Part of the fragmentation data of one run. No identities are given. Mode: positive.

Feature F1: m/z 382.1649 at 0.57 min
+++ (over 40%) at m/z 184.028 202.039.
++ (10 to 40%) at m/z 220.049 283.097.
+ (up to 10%) at m/z 84.960 138.023 156.033 174.044 185.031 192.055 203.042 221.053 301.108.

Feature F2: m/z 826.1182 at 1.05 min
+++ (over 40%) at m/z 188.070 622.029.
++ (10 to 40%) at m/z 205.096 623.032.
+ (up to 10%) at m/z 189.071.

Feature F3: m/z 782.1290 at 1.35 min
+++ (over 40%) at m/z 144.081.
++ (10 to 40%) at m/z 145.084 161.107 622.028.
+ (up to 10%) at m/z 623.031.

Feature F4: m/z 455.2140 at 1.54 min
+++ (over 40%) at m/z 195.076 223.071.
++ (10 to 40%) at m/z 116.070 224.073.
+ (up to 10%) at m/z 72.079 161.070 166.051 167.080 196.080 197.085 294.144 322.137.

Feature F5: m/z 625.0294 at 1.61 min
+++ (over 40%) at m/z 622.029.
++ (10 to 40%) at m/z 540.006 623.032.
+ (up to 10%) at m/z 393.970 455.987 475.995 477.989 558.017.

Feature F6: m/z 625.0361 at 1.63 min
+++ (over 40%) at m/z 622.028.
++ (10 to 40%) at m/z 540.005 623.031.
+ (up to 10%) at m/z 393.971 455.986 475.994 477.990 558.017.

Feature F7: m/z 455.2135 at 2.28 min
+++ (over 40%) at m/z 195.078 223.070.
++ (10 to 40%) at m/z 116.072 196.079 224.075 322.144.
+ (up to 10%) at m/z 122.058 294.142 295.146 311.055.

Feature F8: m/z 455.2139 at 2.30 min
+++ (over 40%) at m/z 195.077 223.070.
++ (10 to 40%) at m/z 116.071 224.073 294.141.
+ (up to 10%) at m/z 72.080 122.061 161.069 166.046 179.082 196.079 260.141 322.139 323.141.

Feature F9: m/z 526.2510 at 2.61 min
+++ (over 40%) at m/z 294.108.
++ (10 to 40%) at m/z 116.070 237.088 266.115 295.112 365.184.
+ (up to 10%) at m/z 120.046 177.068 247.080 267.114 284.127 347.171 366.184 393.174.

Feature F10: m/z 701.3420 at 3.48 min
+++ (over 40%) at m/z 267.117 293.096.
++ (10 to 40%) at m/z 86.096 104.053 159.058 220.133 245.187 248.128 275.137 294.099 302.153 406.180.
+ (up to 10%) at m/z 189.069 268.120.

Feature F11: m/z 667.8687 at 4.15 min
+++ (over 40%) at m/z 229.155.
++ (10 to 40%) at m/z 169.133 230.158 622.029.
+ (up to 10%) at m/z 70.066 211.145 212.148 214.120 217.082 388.149 407.268 425.283 468.255 666.309.

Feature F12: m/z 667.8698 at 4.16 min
+++ (over 40%) at m/z 229.155 622.030.
++ (10 to 40%) at m/z 70.067 211.145 230.158.
+ (up to 10%) at m/z 155.044 169.135 183.150 197.131 241.092 425.272 540.014 558.012.

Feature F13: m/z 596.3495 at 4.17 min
+++ (over 40%) at m/z 343.164 344.171 345.179 470.264.
++ (10 to 40%) at m/z 346.180 468.246 469.254 471.270 593.326 594.335 596.348.
+ (up to 10%) at m/z 126.092 166.084 180.100.

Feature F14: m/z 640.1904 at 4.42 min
+++ (over 40%) at m/z 640.189.
++ (10 to 40%) at m/z 526.259 540.259.
+ (up to 10%) at m/z 303.172 502.246 520.228 528.268 538.247 539.262 552.222 602.027 638.316.

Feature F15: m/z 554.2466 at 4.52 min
+++ (over 40%) at m/z 554.246.
++ (10 to 40%) at m/z 536.236.
+ (up to 10%) at m/z 343.126 395.252 481.240 484.244 500.213 502.255 518.221 519.230 537.237 538.282 551.357 552.361.

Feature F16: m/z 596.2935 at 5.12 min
+++ (over 40%) at m/z 594.279 596.290.
+ (up to 10%) at m/z 344.178 542.261 576.268 578.280 579.292.

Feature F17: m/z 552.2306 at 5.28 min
+++ (over 40%) at m/z 395.227 413.237 431.247 493.195 511.204 529.214.
++ (10 to 40%) at m/z 396.232 414.241 494.195 512.208 513.213 530.217 547.225.
+ (up to 10%) at m/z 531.216.

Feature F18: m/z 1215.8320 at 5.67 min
+++ (over 40%) at m/z 435.249 819.509 820.513 821.519 822.522 825.525.
++ (10 to 40%) at m/z 436.253 823.514 824.518 826.529.
+ (up to 10%) at m/z 413.266 827.536 837.515 838.521.

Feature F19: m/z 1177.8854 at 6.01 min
+++ (over 40%) at m/z 357.280.
++ (10 to 40%) at m/z 358.283 375.290 785.593.
+ (up to 10%) at m/z 339.269 359.286 376.293 393.300 767.583 786.596 787.600.

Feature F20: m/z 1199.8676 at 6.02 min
+++ (over 40%) at m/z 415.282.
++ (10 to 40%) at m/z 413.266 416.286 433.293 807.574 808.578.
+ (up to 10%) at m/z 357.279 414.270 417.289 434.296 809.581.

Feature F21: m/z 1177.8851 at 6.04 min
+++ (over 40%) at m/z 357.279.
++ (10 to 40%) at m/z 358.283 375.290 785.592.
+ (up to 10%) at m/z 339.269 359.286 373.274 376.294 767.581 786.596.

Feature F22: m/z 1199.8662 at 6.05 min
+++ (over 40%) at m/z 413.267 415.282.
++ (10 to 40%) at m/z 414.270 416.286 433.292 807.574.
+ (up to 10%) at m/z 417.289 434.297 805.556 808.577 809.580.

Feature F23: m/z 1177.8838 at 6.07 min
+++ (over 40%) at m/z 357.280.
++ (10 to 40%) at m/z 358.282 373.276 375.288.
+ (up to 10%) at m/z 339.266 355.264 359.282 374.280 376.293 783.585 784.583 785.590 786.595 787.599.

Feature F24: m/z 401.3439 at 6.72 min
+++ (over 40%) at m/z 283.264.
++ (10 to 40%) at m/z 284.267.
+ (up to 10%) at m/z 95.086 115.962 149.133 161.132 165.127 203.179 311.292 312.302.

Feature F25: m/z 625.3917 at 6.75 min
+++ (over 40%) at m/z 622.029.
++ (10 to 40%) at m/z 540.005 623.031.
+ (up to 10%) at m/z 393.971 455.988 475.993 477.992 541.005 558.013 625.394.

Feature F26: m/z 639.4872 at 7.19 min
+++ (over 40%) at m/z 339.220 357.232 375.242.
++ (10 to 40%) at m/z 321.213 340.225 358.235 639.488.
+ (up to 10%) at m/z 311.303 322.213 339.171 355.210 359.236 375.188 376.247.

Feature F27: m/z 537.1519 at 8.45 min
+++ (over 40%) at m/z 223.063 225.042 285.009 299.061 355.068 356.070.
++ (10 to 40%) at m/z 73.046 149.045 224.062 267.001 281.053 282.279 357.066 371.102.

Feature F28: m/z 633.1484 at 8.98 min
+++ (over 40%) at m/z 633.150.
+ (up to 10%) at m/z 223.064 225.066 283.047 283.266 285.020 299.061 300.064 355.071 356.068 357.068 361.030 373.100 374.097.

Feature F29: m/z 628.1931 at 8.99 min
+++ (over 40%) at m/z 223.064 355.070.
++ (10 to 40%) at m/z 224.063 225.046 266.999 281.052 285.009 299.062 356.070 357.068 359.027 371.101.
+ (up to 10%) at m/z 301.061 341.022.

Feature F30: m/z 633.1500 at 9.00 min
+++ (over 40%) at m/z 633.150.
+ (up to 10%) at m/z 223.063 224.065 225.056 268.003 268.997 283.048 299.067 355.069 356.070 357.068 358.069 361.027 373.099.

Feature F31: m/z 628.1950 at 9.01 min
+++ (over 40%) at m/z 223.064 355.069 356.071.
++ (10 to 40%) at m/z 225.046 266.999 281.052 285.008 299.063 300.065 341.015 357.069 359.028 371.101.
+ (up to 10%) at m/z 224.063.

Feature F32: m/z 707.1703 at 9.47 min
+++ (over 40%) at m/z 707.167.
+ (up to 10%) at m/z 223.062 225.062 299.064 301.059 342.015 355.069 356.071 357.071 358.062 359.029 360.031 361.026 431.085.

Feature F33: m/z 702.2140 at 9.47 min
+++ (over 40%) at m/z 223.063 355.069.
++ (10 to 40%) at m/z 281.051 285.009 297.081 299.063 341.015 356.071 357.069 359.029 360.030 371.100 429.092.
+ (up to 10%) at m/z 430.090.

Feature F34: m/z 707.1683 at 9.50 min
+++ (over 40%) at m/z 707.168.
+ (up to 10%) at m/z 223.064 224.064 225.059 299.069 301.060 341.022 343.016 355.070 356.071 357.068 358.066 359.029 361.026.

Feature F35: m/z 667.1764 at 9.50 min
+++ (over 40%) at m/z 311.294 341.017 355.071 359.029 429.090.
++ (10 to 40%) at m/z 73.047 147.066 149.045 221.086 225.042 239.096 342.017 360.030 361.026.

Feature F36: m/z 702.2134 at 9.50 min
+++ (over 40%) at m/z 299.061 355.069.
++ (10 to 40%) at m/z 149.045 223.063 281.052 285.012 341.016 356.071 357.068 359.030 360.027 371.100 372.106 429.089.

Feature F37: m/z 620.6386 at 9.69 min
+++ (over 40%) at m/z 477.989 540.006.
++ (10 to 40%) at m/z 393.971 413.978 415.973 455.989 475.993 541.010 558.015.
+ (up to 10%) at m/z 125.990 291.940 331.955 351.963 457.984.

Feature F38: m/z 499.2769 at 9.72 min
+++ (over 40%) at m/z 499.274.
++ (10 to 40%) at m/z 497.382.

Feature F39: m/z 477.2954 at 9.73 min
+++ (over 40%) at m/z 253.042 309.106 365.169.
++ (10 to 40%) at m/z 147.117 254.044 310.107.
+ (up to 10%) at m/z 148.120 177.015 251.046 271.054 307.109 327.114 366.176 461.264.

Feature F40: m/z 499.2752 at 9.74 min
+++ (over 40%) at m/z 499.274.
+ (up to 10%) at m/z 162.906 195.106 284.811 497.379.

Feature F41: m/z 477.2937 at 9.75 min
+++ (over 40%) at m/z 253.043 309.107.
++ (10 to 40%) at m/z 147.117 254.045 365.167.
+ (up to 10%) at m/z 153.073 177.017 251.048 271.055 307.113 310.103 363.171 366.169.

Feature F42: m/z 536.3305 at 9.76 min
+++ (over 40%) at m/z 282.280 309.106 365.167.
++ (10 to 40%) at m/z 253.041 281.296 283.285 299.308 310.106 366.170 421.231 499.278.
+ (up to 10%) at m/z 254.046 383.176 500.284.

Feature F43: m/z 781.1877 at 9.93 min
+++ (over 40%) at m/z 781.188.
++ (10 to 40%) at m/z 355.071 356.070 357.071.
+ (up to 10%) at m/z 223.063 225.061 281.052 285.012 299.063 300.061 301.057 360.029 361.027 373.101.

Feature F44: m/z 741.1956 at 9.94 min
+++ (over 40%) at m/z 281.051 299.061 359.029.
++ (10 to 40%) at m/z 147.066 149.044 167.055 221.083 225.044 239.095 300.063 341.017 355.070 360.026 415.035.

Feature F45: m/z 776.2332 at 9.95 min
+++ (over 40%) at m/z 355.070.
++ (10 to 40%) at m/z 223.064 267.000 281.051 285.010 297.083 299.061 341.019 356.070 357.068 359.028 371.101 372.102 429.090.

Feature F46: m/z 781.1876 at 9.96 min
+++ (over 40%) at m/z 781.187.
++ (10 to 40%) at m/z 355.069 357.067.
+ (up to 10%) at m/z 223.064 285.009 299.062 300.059 301.063 356.070 358.070 359.031 372.101 373.103 431.086.

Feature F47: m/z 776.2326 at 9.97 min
+++ (over 40%) at m/z 299.063 355.070.
++ (10 to 40%) at m/z 223.064 281.052 285.011 341.020 342.019 356.071 357.068 359.029 360.033 371.103 372.103 429.086.

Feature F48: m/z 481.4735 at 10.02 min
+++ (over 40%) at m/z 226.219 282.280.
++ (10 to 40%) at m/z 225.234 227.221 283.279 310.309.
+ (up to 10%) at m/z 184.888 198.187 243.245 281.300 299.305 309.327.

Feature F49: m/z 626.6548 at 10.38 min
+++ (over 40%) at m/z 623.031 624.035.
++ (10 to 40%) at m/z 190.901 541.007.
+ (up to 10%) at m/z 297.269 299.058 393.976 478.991 540.003 542.012 559.020 560.019 622.025 625.036.

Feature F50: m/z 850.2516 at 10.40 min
+++ (over 40%) at m/z 355.070 371.100.
++ (10 to 40%) at m/z 223.063 266.997 281.051 285.009 299.062 341.018 356.073 357.068 359.028 372.104 429.089 430.090.

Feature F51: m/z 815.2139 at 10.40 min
+++ (over 40%) at m/z 299.062 355.070.
++ (10 to 40%) at m/z 149.047 167.056 221.083 225.043 239.095 281.051 285.010 356.072 357.066 359.027 415.038.
+ (up to 10%) at m/z 300.064.

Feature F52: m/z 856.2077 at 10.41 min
+++ (over 40%) at m/z 856.207.
++ (10 to 40%) at m/z 301.060 355.072 356.068 357.066.
+ (up to 10%) at m/z 281.053 299.061 358.069 359.028 361.026 371.100 372.103 373.106 374.103.

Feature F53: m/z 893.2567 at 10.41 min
+++ (over 40%) at m/z 355.070.
++ (10 to 40%) at m/z 223.063 281.049 299.061 356.072 357.069 359.028 371.100 429.089.
+ (up to 10%) at m/z 221.085 285.008 341.017 372.105 415.035.

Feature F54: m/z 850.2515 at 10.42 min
+++ (over 40%) at m/z 355.070.
++ (10 to 40%) at m/z 223.063 281.052 285.011 299.063 341.019 356.070 357.068 359.029 371.102 372.102 429.090.
+ (up to 10%) at m/z 361.028 445.118.

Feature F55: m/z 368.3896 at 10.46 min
+++ (over 40%) at m/z 368.388.
+ (up to 10%) at m/z 285.007.

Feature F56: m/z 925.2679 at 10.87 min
+++ (over 40%) at m/z 355.071 371.101.
++ (10 to 40%) at m/z 223.064 281.052 299.062 341.016 356.072 357.071 359.027 372.101 429.088 430.092 431.089 445.121.

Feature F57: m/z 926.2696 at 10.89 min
+++ (over 40%) at m/z 355.070 371.101.
++ (10 to 40%) at m/z 223.064 285.009 299.062 341.015 356.071 357.069 359.028 372.102 429.088 430.090 431.086 445.119.

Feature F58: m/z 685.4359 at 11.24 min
+++ (over 40%) at m/z 685.435.

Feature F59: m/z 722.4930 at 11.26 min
+++ (over 40%) at m/z 685.437.
++ (10 to 40%) at m/z 495.269 551.327 607.390 686.441.
+ (up to 10%) at m/z 439.205 496.272 552.336 608.391 663.455 664.458.

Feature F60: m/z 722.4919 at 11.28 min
+++ (over 40%) at m/z 685.436.
++ (10 to 40%) at m/z 495.267 551.327 607.390 686.440.
+ (up to 10%) at m/z 439.203 496.271 552.331 608.388 609.405 663.453 664.457.

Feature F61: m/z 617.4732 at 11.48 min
+++ (over 40%) at m/z 559.518 560.523.
++ (10 to 40%) at m/z 540.008 615.581.
+ (up to 10%) at m/z 331.957 393.973 413.972 415.975 455.994 475.992 477.996 541.004 558.014 561.525.

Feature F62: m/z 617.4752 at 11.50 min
+++ (over 40%) at m/z 559.518.
++ (10 to 40%) at m/z 560.519.
+ (up to 10%) at m/z 455.990 477.987 540.006 561.522 562.536 615.577.

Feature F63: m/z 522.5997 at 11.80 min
+++ (over 40%) at m/z 522.599.
++ (10 to 40%) at m/z 519.260.

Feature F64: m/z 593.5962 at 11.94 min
+++ (over 40%) at m/z 310.312.
++ (10 to 40%) at m/z 309.328 311.316 327.336 328.340.
+ (up to 10%) at m/z 190.902 591.374 593.596.

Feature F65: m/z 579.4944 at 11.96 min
+++ (over 40%) at m/z 579.497.
+ (up to 10%) at m/z 90.980 158.962 184.889 216.925 577.398.

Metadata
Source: Acinonyx jubatus
Instrument: maXis
Study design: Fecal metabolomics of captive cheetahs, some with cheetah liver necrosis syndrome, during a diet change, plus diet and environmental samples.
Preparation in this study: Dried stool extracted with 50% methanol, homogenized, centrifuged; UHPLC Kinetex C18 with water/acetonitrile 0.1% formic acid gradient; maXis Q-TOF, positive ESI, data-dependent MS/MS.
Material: feces
Health: healthy
Treatment: pre-transition diet
Data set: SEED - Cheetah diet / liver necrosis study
